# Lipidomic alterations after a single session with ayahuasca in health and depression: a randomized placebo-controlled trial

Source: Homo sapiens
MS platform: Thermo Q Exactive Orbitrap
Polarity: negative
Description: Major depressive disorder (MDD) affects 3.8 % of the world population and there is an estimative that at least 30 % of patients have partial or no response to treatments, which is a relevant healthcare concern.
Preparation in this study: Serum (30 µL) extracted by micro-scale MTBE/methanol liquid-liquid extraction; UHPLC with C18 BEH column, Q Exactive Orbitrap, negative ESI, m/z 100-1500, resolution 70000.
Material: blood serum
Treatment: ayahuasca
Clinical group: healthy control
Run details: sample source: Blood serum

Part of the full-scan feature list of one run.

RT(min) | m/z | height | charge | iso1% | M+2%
10.56 | 375.8944 | 3.9e5 | - | - | -
10.56 | 711.3424 | 3.2e5 | - | - | -
10.56 | 457.9991 | 3.0e5 | - | - | -
10.56 | 487.2900 | 2.9e5 | - | - | -
10.56 | 461.2397 | 2.5e5 | - | - | -
10.56 | 141.0617 | 2.3e5 | - | - | -
10.56 | 712.3057 | 2.1e5 | - | - | -
10.56 | 597.2180 | 2.1e5 | - | - | -
10.56 | 327.2541 | 2.0e5 | - | - | -
10.57 | 689.5577 | 3.9e5 | - | - | -
10.57 | 328.8848 | 3.3e5 | - | - | -
10.57 | 494.8284 | 2.4e5 | - | - | -
10.57 | 341.1965 | 2.0e5 | - | - | -
10.59 | 661.5262 | 3.6e5 | - | - | -
10.59 | 209.0044 | 3.5e5 | - | - | -
10.59 | 294.8884 | 3.5e5 | - | - | -
10.59 | 217.0883 | 2.7e5 | - | - | -
10.59 | 151.0399 | 2.5e5 | - | - | -
10.59 | 469.3112 | 2.5e5 | - | - | -
10.59 | 198.9755 | 2.3e5 | - | - | -
10.60 | 620.2982 | 4.4e5 | - | - | -
10.60 | 403.1970 | 2.8e5 | - | - | -
10.60 | 713.3010 | 2.4e5 | - | - | -
10.60 | 332.8838 | 2.3e5 | - | - | -
10.60 | 576.9026 | 2.3e5 | - | - | -
10.60 | 435.8611 | 2.3e5 | - | - | -
10.60 | 140.9722 | 2.2e5 | - | - | -
10.61 | 291.0077 | 4.4e5 | - | - | -
10.61 | 670.5742 | 3.5e5 | - | - | -
10.61 | 338.9135 | 3.1e5 | - | - | -
10.61 | 561.4525 | 3.1e5 | - | - | -
10.61 | 604.2531 | 2.4e5 | - | - | -
10.62 | 674.3495 | 4.3e5 | - | - | -
10.62 | 459.3276 | 3.6e5 | - | - | -
10.62 | 336.9519 | 3.5e5 | - | - | -
10.62 | 407.2826 | 3.2e5 | - | - | -
10.62 | 621.2079 | 3.1e5 | - | - | -
10.62 | 686.5690 | 2.7e5 | - | - | -
10.62 | 416.9416 | 2.7e5 | - | - | -
10.62 | 275.0264 | 2.4e5 | - | - | -
10.62 | 561.3261 | 2.4e5 | - | - | -
10.62 | 359.2081 | 1.9e5 | - | - | -
10.63 | 396.8766 | 3.8e5 | - | - | -
10.63 | 445.2577 | 3.3e5 | - | - | -
10.63 | 301.1659 | 3.2e5 | - | - | -
10.63 | 511.3309 | 2.9e5 | - | - | -
10.63 | 839.3253 | 2.6e5 | - | - | -
10.63 | 369.3009 | 2.3e5 | - | - | -
10.63 | 459.2606 | 2.1e5 | - | - | -
10.64 | 643.5553 | 3.9e5 | - | - | -
10.64 | 612.3669 | 3.4e5 | - | - | -
10.64 | 314.8733 | 3.3e5 | - | - | -
10.64 | 769.3666 | 3.3e5 | - | - | -
10.64 | 557.3002 | 2.9e5 | - | - | -
10.64 | 135.0452 | 2.7e5 | - | - | -
10.64 | 283.1918 | 2.0e5 | - | - | -
10.66 | 550.8400 | 3.7e5 | - | - | -
10.66 | 608.4537 | 3.2e5 | - | - | -
10.66 | 268.9015 | 3.0e5 | - | - | -
10.66 | 437.0258 | 2.5e5 | - | - | -
10.67 | 507.4780 | 3.1e5 | - | - | -
10.67 | 689.3093 | 2.8e5 | - | - | -
10.67 | 183.0330 | 2.7e5 | - | - | -
10.68 | 379.1560 | 2.4e5 | - | - | -
10.68 | 228.0454 | 2.4e5 | - | - | -
10.68 | 350.9476 | 2.2e5 | - | - | -
10.68 | 524.9831 | 2.0e5 | - | - | -
10.69 | 725.2846 | 4.4e5 | - | - | -
10.69 | 711.3042 | 4.1e5 | 1 | 58 | 65
10.69 | 556.8569 | 4.0e5 | - | - | -
10.69 | 484.3126 | 2.9e5 | - | - | -
10.69 | 312.8990 | 2.9e5 | - | - | -
10.69 | 490.8191 | 2.4e5 | - | - | -
10.69 | 192.1393 | 2.2e5 | - | - | -
10.69 | 275.1501 | 2.2e5 | - | - | -
10.71 | 141.0111 | 4.5e5 | - | - | -
10.71 | 315.9275 | 4.4e5 | - | - | -
10.71 | 202.9969 | 3.4e5 | - | - | -
10.71 | 125.0431 | 3.1e5 | - | - | -
10.72 | 494.8992 | 4.4e5 | - | - | -
10.72 | 464.0157 | 3.4e5 | - | - | -
10.72 | 510.9187 | 3.2e5 | - | - | -
10.72 | 334.9929 | 3.1e5 | - | - | -
10.72 | 239.0959 | 2.8e5 | - | - | -
10.72 | 500.9165 | 2.3e5 | - | - | -
10.72 | 150.0018 | 2.2e5 | - | - | -
10.73 | 302.9991 | 3.9e5 | - | - | -
10.73 | 397.9311 | 2.2e5 | - | - | -
10.74 | 285.0263 | 3.7e5 | - | - | -
10.74 | 625.5052 | 2.9e5 | - | - | -
10.74 | 275.0264 | 2.8e5 | - | - | -
10.74 | 621.0018 | 2.7e5 | - | - | -
10.74 | 315.1811 | 2.4e5 | - | - | -
10.74 | 561.3263 | 2.4e5 | - | - | -
10.74 | 304.9644 | 2.3e5 | - | - | -
10.74 | 552.3652 | 2.2e5 | - | - | -
10.75 | 567.3787 | 3.3e5 | - | - | -
10.75 | 285.1347 | 2.1e5 | - | - | -
10.76 | 356.9750 | 4.4e5 | - | - | -
10.76 | 875.3020 | 4.2e5 | 1 | 59 | -
10.76 | 224.0234 | 3.2e5 | - | - | -
10.76 | 897.3478 | 2.8e5 | - | - | -
10.76 | 407.2826 | 2.6e5 | - | - | -
10.76 | 257.0521 | 2.6e5 | - | - | -
10.76 | 654.4958 | 2.5e5 | - | - | -
10.76 | 327.2539 | 2.2e5 | - | - | -
10.76 | 125.0972 | 1.7e5 | - | - | -
10.78 | 412.9505 | 3.9e5 | - | - | -
10.78 | 202.0294 | 3.3e5 | - | - | -
10.78 | 323.2208 | 2.7e5 | - | - | -
10.78 | 585.3313 | 2.7e5 | - | - | -
10.78 | 330.9471 | 2.1e5 | - | - | -
10.78 | 761.7028 | 2.1e5 | - | - | -
10.79 | 705.6766 | 3.4e5 | - | - | -
10.79 | 653.4920 | 3.3e5 | - | - | -
10.79 | 187.0975 | 2.6e5 | - | - | -
10.79 | 358.9620 | 2.5e5 | - | - | -
10.79 | 298.2470 | 2.2e5 | - | - | -
10.79 | 319.0337 | 2.2e5 | - | - | -
10.80 | 252.9788 | 3.4e5 | - | - | -
10.80 | 749.7031 | 3.0e5 | - | - | -
10.80 | 706.6794 | 3.0e5 | - | - | -
10.80 | 445.2582 | 2.9e5 | - | - | -
10.80 | 813.3357 | 2.6e5 | - | - | -
10.80 | 316.9244 | 2.5e5 | - | - | -
10.80 | 255.1240 | 2.4e5 | - | - | -
10.80 | 535.3858 | 1.7e5 | - | - | -
10.81 | 372.8863 | 4.2e5 | - | - | -
10.81 | 328.9590 | 3.9e5 | - | - | -
10.81 | 900.5948 | 3.7e5 | - | - | -
10.81 | 651.2469 | 3.1e5 | - | - | -
10.81 | 297.0081 | 3.0e5 | - | - | -
10.81 | 592.9216 | 2.7e5 | - | - | -
10.81 | 203.9827 | 2.2e5 | - | - | -
10.81 | 224.9930 | 2.2e5 | - | - | -
10.81 | 378.9851 | 2.2e5 | - | - | -
10.81 | 417.3226 | 2.2e5 | - | - | -
10.81 | 950.6110 | 2.1e5 | - | - | -
10.82 | 803.7495 | 2.3e5 | - | - | -
10.83 | 176.9810 | 3.7e5 | - | - | -
10.83 | 697.3277 | 2.0e5 | - | - | -
10.85 | 183.0331 | 2.6e5 | - | - | -
10.85 | 280.9793 | 2.3e5 | - | - | -
10.85 | 442.9797 | 2.1e5 | - | - | -
10.86 | 225.1132 | 2.8e5 | - | - | -
10.86 | 475.2546 | 2.2e5 | - | - | -
10.86 | 433.2086 | 1.7e5 | - | - | -
10.87 | 623.5734 | 4.1e5 | 1 | 64 | -
10.87 | 478.9858 | 2.5e5 | - | - | -
10.87 | 820.5980 | 2.1e5 | - | - | -
10.87 | 389.2908 | 1.7e5 | - | - | -
10.88 | 416.9759 | 3.5e5 | - | - | -
10.88 | 359.2077 | 2.9e5 | - | - | -
10.88 | 173.1183 | 2.5e5 | - | - | -
10.88 | 429.2130 | 2.5e5 | - | - | -
10.88 | 215.1289 | 2.4e5 | - | - | -
10.88 | 440.9496 | 2.2e5 | - | - | -
10.89 | 418.9676 | 4.4e5 | - | - | -
10.89 | 655.5082 | 3.7e5 | - | - | -
10.89 | 301.0108 | 3.2e5 | - | - | -
10.89 | 438.9791 | 2.6e5 | - | - | -
10.89 | 217.0879 | 2.4e5 | - | - | -
10.89 | 216.9888 | 2.2e5 | - | - | -
10.91 | 271.2281 | 3.0e5 | - | - | -
10.91 | 605.4632 | 3.0e5 | - | - | -
10.91 | 764.5236 | 2.6e5 | - | - | -
10.91 | 338.2398 | 2.5e5 | - | - | -
10.91 | 287.1868 | 1.9e5 | - | - | -
10.92 | 747.7233 | 3.7e5 | - | - | -
10.92 | 531.2842 | 3.1e5 | - | - | -
10.92 | 353.9298 | 3.0e5 | - | - | -
10.92 | 183.1026 | 2.1e5 | - | - | -
10.92 | 401.9996 | 2.0e5 | - | - | -
10.93 | 216.0044 | 2.6e5 | - | - | -
10.93 | 198.9756 | 2.4e5 | - | - | -
10.94 | 469.0293 | 3.4e5 | - | - | -
10.94 | 285.2711 | 2.7e5 | - | - | -
10.94 | 411.3481 | 2.6e5 | - | - | -
10.94 | 199.1340 | 2.1e5 | - | - | -
10.95 | 759.4037 | 3.4e5 | 1 | 71 | -
10.95 | 549.3652 | 3.3e5 | - | - | -
10.95 | 791.7496 | 2.9e5 | - | - | -
10.95 | 416.9418 | 2.7e5 | - | - | -
10.95 | 155.1076 | 2.2e5 | - | - | -
10.95 | 183.0329 | 2.1e5 | - | - | -
10.95 | 391.3059 | 2.0e5 | - | - | -
10.95 | 325.2384 | 1.9e5 | - | - | -
10.97 | 620.2982 | 2.3e5 | - | - | -
10.97 | 487.2902 | 2.1e5 | - | - | -
10.97 | 257.2125 | 2.1e5 | - | - | -
10.97 | 775.5752 | 2.0e5 | - | - | -
10.98 | 141.0119 | 3.7e5 | - | - | -
10.98 | 489.2705 | 3.0e5 | - | - | -
10.98 | 227.1291 | 2.5e5 | - | - | -
10.98 | 203.0297 | 1.8e5 | - | - | -
10.99 | 172.1424 | 3.1e5 | - | - | -
11.00 | 315.1813 | 2.7e5 | - | - | -
11.00 | 216.9175 | 2.5e5 | - | - | -
11.00 | 151.0400 | 2.4e5 | - | - | -
11.00 | 952.8276 | 2.2e5 | - | - | -
